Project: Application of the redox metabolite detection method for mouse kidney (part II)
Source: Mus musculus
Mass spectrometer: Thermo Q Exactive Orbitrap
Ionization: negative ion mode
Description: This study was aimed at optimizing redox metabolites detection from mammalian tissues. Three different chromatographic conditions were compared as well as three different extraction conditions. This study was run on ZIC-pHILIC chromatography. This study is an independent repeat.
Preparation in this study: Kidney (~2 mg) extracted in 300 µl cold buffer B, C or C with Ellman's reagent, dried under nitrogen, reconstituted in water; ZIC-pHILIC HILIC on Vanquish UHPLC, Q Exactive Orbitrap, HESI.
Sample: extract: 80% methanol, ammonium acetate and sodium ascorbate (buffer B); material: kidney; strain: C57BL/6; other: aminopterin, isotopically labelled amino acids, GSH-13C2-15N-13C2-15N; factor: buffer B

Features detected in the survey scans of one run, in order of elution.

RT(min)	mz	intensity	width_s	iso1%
3.13	154.943	6.0e4	15	-
3.13	765.572	5.9e4	12	-
3.13	260.049	5.7e4	14	-
3.13	211.134	5.6e4	25	-
3.13	241.083	5.3e4	12	-
3.13	232.046	5.1e4	15	-
3.15	304.079	9.4e4	9	29
3.15	228.015	7.2e4	15	-
3.15	169.062	5.7e4	12	-
3.15	464.991	5.1e4	4	-
3.18	125.036	3.8e5	16	-
3.18	122.044	1.4e5	13	-
3.18	143.035	1.1e5	39	-
3.18	111.045	7.1e4	34	-
3.18	187.061	6.7e4	27	-
3.18	125.900	6.4e4	12	-
3.18	193.123	5.7e4	15	-
3.20	203.050	1.8e5	16	-
3.20	189.113	8.3e4	15	-
3.20	199.097	7.9e4	10	-
3.20	154.947	7.0e4	13	-
3.20	292.067	6.8e4	21	-
3.20	153.992	6.0e4	36	-
3.20	188.072	5.7e4	7	-
3.20	305.051	5.4e4	7	-
3.20	154.015	5.2e4	10	-
3.20	124.988	5.0e4	7	-
3.22	130.999	2.4e5	15	-
3.22	176.039	1.6e5	15	-
3.22	299.041	9.3e4	12	-
3.22	163.025	8.3e4	15	-
3.22	169.123	6.7e4	21	-
3.22	126.020	5.1e4	10	-
3.25	283.057	1.3e5	18	-
3.25	131.035	1.1e5	33	-
3.25	159.066	8.4e4	10	-
3.25	894.591	8.3e4	12	-
3.25	317.051	7.7e4	10	6
3.25	96.970	7.0e4	34	-
3.25	201.124	6.8e4	25	-
3.25	174.023	5.9e4	21	-
3.25	188.002	5.5e4	12	-
3.27	202.036	1.3e5	34	-
3.27	261.025	1.2e5	12	-
3.27	94.993	1.1e5	43	-
3.27	196.867	8.1e4	22	-
3.27	174.077	7.3e4	9	-
3.27	236.023	7.1e4	13	-
3.27	196.061	4.7e4	12	-
3.30	199.997	2.9e5	18	-
3.30	213.012	2.5e5	19	-
3.30	321.155	1.3e5	15	17
3.30	260.150	1.2e5	16	-
3.30	227.071	1.0e5	13	-
3.30	284.163	9.0e4	7	-
3.30	91.040	8.0e4	42	-
3.30	206.950	7.4e4	31	-
3.30	159.030	6.3e4	25	-
3.30	253.144	5.7e4	6	-
3.30	98.001	5.5e4	7	-
3.30	110.025	5.0e4	9	-
3.32	377.036	7.3e4	13	-
3.32	235.953	6.9e4	13	-
3.32	125.900	6.4e4	6	-
3.32	146.966	6.2e4	21	-
3.32	105.056	5.5e4	6	-
3.32	219.015	5.1e4	7	-
3.35	119.035	2.3e5	16	-
3.35	364.985	7.7e4	10	-
3.35	185.118	7.0e4	16	-
3.35	871.595	6.7e4	12	-
3.35	112.999	6.4e4	9	-
3.35	112.004	5.3e4	13	-
3.37	191.020	4.2e5	16	-
3.37	313.056	2.1e5	13	-
3.37	231.077	2.0e5	12	-
3.37	248.079	1.7e5	15	-
3.37	276.931	7.1e4	18	-
3.37	214.036	6.6e4	12	-
3.37	109.041	6.2e4	9	-
3.37	154.942	6.1e4	18	-
3.37	77.970	5.6e4	7	-
3.39	373.041	1.4e5	12	18
3.40	203.020	4.2e5	18	12
3.40	151.051	1.9e5	13	-
3.40	90.971	1.2e5	74	-
3.40	155.994	9.5e4	15	-
3.40	179.994	7.8e4	12	-
3.40	330.047	6.7e4	10	-
3.40	140.035	5.9e4	15	-
3.40	723.520	5.8e4	7	-
3.40	240.871	5.2e4	20	-
3.40	156.030	5.0e4	22	-
3.40	132.868	4.7e4	10	-
3.42	220.046	3.9e5	14	10
3.42	139.076	1.0e5	13	-
3.42	125.900	8.6e4	4	-
3.42	184.968	6.6e4	25	-
3.42	213.143	5.5e4	24	-
3.42	133.066	4.9e4	6	-
3.42	88.040	4.8e4	6	-
3.45	415.100	1.1e5	18	-
3.45	271.046	9.6e4	11	7
3.45	153.992	6.9e4	9	-
3.45	153.092	6.3e4	19	-
3.45	74.991	6.1e4	21	-
3.45	193.035	5.9e4	16	-
3.45	153.031	5.6e4	7	-
3.45	231.135	5.4e4	21	-
3.45	173.082	5.1e4	12	-
3.45	146.025	5.0e4	12	-
3.47	105.936	3.2e5	321	-
3.47	138.056	2.0e5	19	-
3.47	182.964	1.3e5	103	-
3.47	168.030	1.1e5	13	-
3.47	425.102	1.0e5	16	-
3.47	204.913	1.0e5	48	-
3.47	345.046	7.4e4	13	-
3.50	170.028	5.9e4	9	-
3.50	223.134	5.5e4	25	-
3.52	71.014	3.2e5	16	-
3.52	137.036	2.2e5	19	-
3.52	145.014	2.1e5	58	-
3.52	316.067	8.7e4	7	-
3.52	228.051	7.0e4	6	-
3.52	258.062	6.4e4	18	-
3.52	282.907	5.2e4	9	-
3.52	253.019	5.0e4	4	-
3.55	142.051	1.5e5	19	-
3.55	113.036	1.1e5	15	-
3.55	159.103	8.7e4	21	-
3.55	182.046	8.0e4	9	-
3.55	154.015	7.8e4	9	-
3.55	220.147	6.7e4	16	-
3.55	454.317	6.1e4	4	-
3.55	162.960	6.0e4	9	-
3.55	294.904	5.4e4	4	-
3.57	114.936	2.6e5	92	-
3.57	192.034	1.4e5	15	-
3.57	72.993	1.0e5	33	-
3.57	224.083	9.5e4	4	-
3.57	389.036	7.1e4	7	-
3.57	239.129	7.0e4	4	-
3.57	244.906	5.1e4	25	-
3.57	599.320	4.8e4	6	-
3.60	99.009	1.9e5	48	-
3.60	96.993	1.1e5	13	-
3.60	94.993	9.3e4	7	-
3.60	110.025	9.0e4	9	-
3.60	228.051	6.2e4	6	-
3.60	319.140	4.8e4	4	-
3.62	185.020	3.4e5	13	-
3.62	335.135	2.8e5	20	20
3.62	225.149	2.1e5	6	-
3.62	125.996	1.6e5	15	-
3.62	221.030	1.3e5	15	-
3.62	263.107	1.2e5	12	-
3.62	135.056	1.1e5	15	-
3.62	196.867	7.7e4	6	-
3.62	342.567	6.9e4	4	-
3.62	223.028	6.7e4	4	-
3.62	228.015	5.8e4	4	-
3.62	297.917	5.0e4	10	-
3.62	281.078	4.9e4	4	-
3.62	298.156	4.7e4	4	-
3.64	230.067	8.0e4	6	-
3.65	153.067	3.3e5	18	-
3.65	123.056	1.9e5	18	-
3.65	250.057	1.9e5	20	-
3.65	870.590	9.5e4	16	-
3.65	125.991	8.4e4	13	-
3.65	411.124	6.5e4	7	-
3.65	239.202	5.7e4	4	-
3.65	236.105	5.3e4	4	-
3.65	236.096	5.1e4	4	-
3.65	389.036	4.9e4	4	-
3.65	269.212	4.9e4	4	-
3.67	138.941	1.1e5	30	-
3.67	246.983	1.1e5	8	-
3.67	178.996	1.1e5	18	-
3.67	234.158	8.8e4	4	-
3.67	112.999	7.3e4	10	-
3.67	182.989	6.3e4	6	-
3.67	428.112	5.6e4	4	-
3.67	464.991	5.5e4	4	-
3.67	232.925	5.3e4	6	-
3.67	233.191	5.3e4	4	-
3.67	257.066	4.8e4	4	-
3.69	269.987	2.3e5	21	-
3.70	273.942	1.6e5	6	-
3.70	169.087	1.2e5	21	-
3.70	255.089	1.1e5	11	-
3.70	215.020	1.1e5	21	-
3.70	268.991	1.1e5	7	-
3.70	224.083	8.6e4	7	-
3.70	122.033	8.1e4	9	-
3.70	133.041	6.8e4	10	-
3.70	221.118	6.7e4	4	-
3.70	360.888	5.5e4	6	-
3.70	269.139	4.8e4	4	-
3.72	204.067	1.2e5	13	-
3.72	194.869	1.2e5	34	-
3.72	155.108	1.1e5	64	-
3.72	312.955	8.1e4	7	-
3.72	244.985	7.6e4	4	-
3.72	194.082	7.1e4	42	-
3.72	304.097	7.0e4	7	-
3.72	275.940	6.9e4	7	-
3.72	404.761	6.0e4	7	-
3.72	297.244	5.1e4	6	-
3.72	381.068	5.1e4	4	-
3.72	303.233	4.7e4	4	-
3.75	169.098	1.3e5	9	-
3.75	372.029	1.0e5	15	-
3.75	254.698	1.0e5	9	-
3.75	127.040	9.7e4	15	-
3.75	166.023	9.3e4	19	-
3.75	810.533	8.2e4	7	-
3.75	292.192	7.9e4	4	-
3.75	336.138	6.4e4	4	-
3.75	74.991	6.0e4	7	-
3.75	428.112	5.8e4	6	-
3.75	109.041	5.0e4	6	-
3.75	220.147	5.0e4	18	-
3.77	363.573	1.3e5	14	-
3.77	220.065	1.2e5	4	-
3.77	223.134	8.1e4	6	-
3.77	330.047	7.3e4	4	-
3.77	269.212	5.3e4	4	-
3.77	240.051	5.2e4	4	-
3.77	258.145	4.8e4	6	-
3.80	144.030	2.6e5	19	-
3.80	116.934	1.4e5	147	-
3.80	135.056	9.5e4	10	-
3.80	221.155	6.1e4	4	-
3.80	112.999	5.0e4	15	-
3.80	159.066	5.0e4	10	-
3.80	234.158	4.9e4	4	-
3.82	213.006	9.0e4	15	-
3.82	111.009	9.0e4	69	-
3.82	873.675	8.6e4	7	-
3.82	72.970	7.5e4	18	-
3.82	220.936	7.1e4	15	-
3.82	174.041	6.0e4	12	-
3.82	284.041	6.0e4	10	-
3.82	746.515	5.6e4	6	-
3.82	244.985	5.6e4	23	-
3.82	284.905	5.6e4	4	-
3.82	153.092	5.3e4	10	-
3.82	233.030	5.0e4	9	-
3.84	135.945	4.3e5	167	-
3.84	96.977	3.8e5	58	-
3.84	111.056	1.5e5	34	-
3.84	273.025	1.4e5	13	-
3.84	842.561	1.1e5	30	-
3.84	157.051	8.0e4	12	-
3.84	94.993	7.2e4	6	-
3.84	276.932	7.2e4	16	-
3.84	183.103	7.0e4	10	-
3.84	280.207	5.2e4	6	-
3.84	272.125	4.9e4	4	-
3.84	490.411	4.7e4	7	51
3.87	287.004	4.9e4	9	-
3.89	204.913	1.1e5	89	-
3.89	227.071	8.3e4	21	-
3.89	764.529	7.9e4	19	-
3.89	271.155	7.1e4	12	-
3.92	228.932	1.7e5	18	-
3.92	331.031	1.3e5	12	-
3.92	131.035	1.0e5	15	-
3.92	125.900	8.8e4	30	-
3.92	212.020	7.9e4	10	-
3.92	251.067	6.5e4	12	-
3.92	231.051	6.4e4	3	-
3.92	137.024	6.2e4	16	-
3.92	104.043	6.1e4	10	-
3.92	810.532	5.8e4	7	-
3.94	200.020	3.9e5	21	-
3.94	160.025	2.4e5	18	-
3.94	232.046	1.1e5	19	-
3.94	142.998	9.8e4	9	-
3.94	185.155	9.4e4	24	-
3.94	99.045	8.0e4	19	-
3.94	125.036	7.7e4	15	-
3.94	98.025	7.6e4	6	-
3.94	163.113	7.3e4	19	-
3.94	157.034	7.1e4	18	-
3.94	244.905	6.7e4	13	-
3.94	239.202	6.4e4	15	-
3.94	223.134	5.9e4	12	-
3.94	185.118	5.5e4	15	-
3.97	188.093	4.0e5	24	-
3.97	86.000	2.3e5	91	-
3.97	159.030	8.2e4	19	-
3.97	245.030	6.3e4	13	-
3.97	199.036	5.6e4	10	-
3.97	249.171	5.2e4	12	-
3.97	234.158	5.1e4	9	-
3.97	287.041	4.7e4	12	-
3.99	273.016	1.1e5	19	-
3.99	459.326	7.4e4	13	35
3.99	187.061	6.1e4	10	-
3.99	269.212	5.1e4	4	-
3.99	161.046	4.9e4	9	-
4.02	148.907	1.0e5	19	-
4.02	121.041	9.6e4	4	-
4.02	422.094	9.4e4	20	-
4.02	853.585	8.6e4	43	-
4.02	154.947	7.3e4	15	-
4.02	244.906	7.1e4	4	-
4.02	98.001	6.9e4	10	-
4.02	225.186	6.8e4	16	-
4.02	220.028	4.8e4	4	-
4.04	211.016	2.6e5	22	-
4.04	143.046	2.6e5	19	-
4.04	112.023	2.1e5	19	-
4.04	302.066	1.3e5	15	-
4.04	100.040	1.3e5	28	-
4.04	232.998	1.2e5	18	-
4.04	134.008	1.1e5	7	-
4.04	217.119	1.0e5	33	-
4.04	361.041	7.7e4	18	-
4.04	371.066	6.4e4	13	-
4.04	170.082	6.2e4	9	-
4.04	221.118	5.8e4	6	-
4.04	272.990	5.7e4	16	-
4.07	130.999	2.6e5	19	-
4.07	146.908	2.4e5	18	-
4.07	135.044	1.6e5	12	-
4.07	379.076	1.0e5	4	27
4.07	96.970	9.1e4	61	-
4.07	131.071	8.7e4	37	-
4.07	166.023	8.4e4	36	-
4.07	113.061	8.0e4	91	-
4.07	332.062	7.0e4	21	-
4.07	388.074	7.0e4	4	-
4.07	846.592	5.5e4	37	-
4.07	232.119	4.8e4	6	-
4.07	367.359	4.8e4	4	-
4.09	362.999	1.4e5	12	17
4.09	328.064	1.3e5	16	-
4.09	219.015	1.1e5	16	-
4.09	267.093	1.1e5	10	-
4.09	160.949	8.3e4	22	-
4.09	330.089	8.0e4	15	-
4.09	370.101	6.8e4	9	-
4.09	112.999	6.5e4	6	-
4.09	294.135	6.2e4	53	-
4.09	116.035	5.1e4	7	-
4.12	192.038	1.4e5	19	-
4.12	142.998	1.2e5	10	-
4.12	274.011	9.7e4	16	-
4.12	183.103	7.4e4	7	-
4.12	72.970	6.9e4	39	-
4.12	153.092	5.5e4	27	-
4.12	448.040	5.4e4	13	-
4.14	103.999	2.5e5	249	-
4.14	187.109	1.4e5	28	-
4.14	224.083	9.5e4	13	-
4.14	533.186	8.9e4	10	34
4.14	141.092	7.1e4	22	-
4.14	91.040	6.4e4	15	-
4.14	309.174	5.5e4	26	-
4.14	259.958	5.3e4	4	-
4.14	193.123	4.9e4	7	-
4.16	234.008	1.2e5	22	-
4.17	456.131	3.6e5	13	15
4.17	288.071	3.4e5	20	14
4.17	135.044	2.2e5	12	-
4.17	821.577	8.3e4	10	-
4.17	240.871	8.1e4	6	-
4.17	344.036	7.7e4	15	-
4.17	252.029	7.3e4	12	-
4.17	157.051	7.2e4	51	-
4.17	202.072	7.0e4	12	-
4.17	92.022	5.6e4	6	-
4.17	153.992	5.4e4	9	-
4.17	254.998	5.2e4	12	-
4.17	233.030	5.0e4	5	-
4.17	232.119	4.8e4	4	-
4.17	137.967	4.7e4	6	-
4.19	96.977	3.7e5	18	-
4.19	114.936	2.7e5	27	-
4.19	399.110	2.0e5	16	33
4.19	350.072	1.7e5	20	12
4.19	215.104	1.4e5	22	-
4.19	227.129	1.2e5	15	-
4.19	163.113	8.7e4	52	-
4.19	258.146	7.1e4	28	-
4.19	223.134	6.7e4	6	-
4.19	810.533	6.7e4	6	-
4.19	292.192	6.2e4	6	-
4.19	873.674	6.0e4	39	-
4.19	220.147	5.9e4	3	-
4.19	332.976	5.5e4	14	-
4.19	319.067	5.3e4	9	-
4.19	107.036	4.7e4	6	-
4.22	130.051	2.5e5	22	-
4.22	74.001	1.5e5	18	-
4.22	191.038	6.3e4	10	-
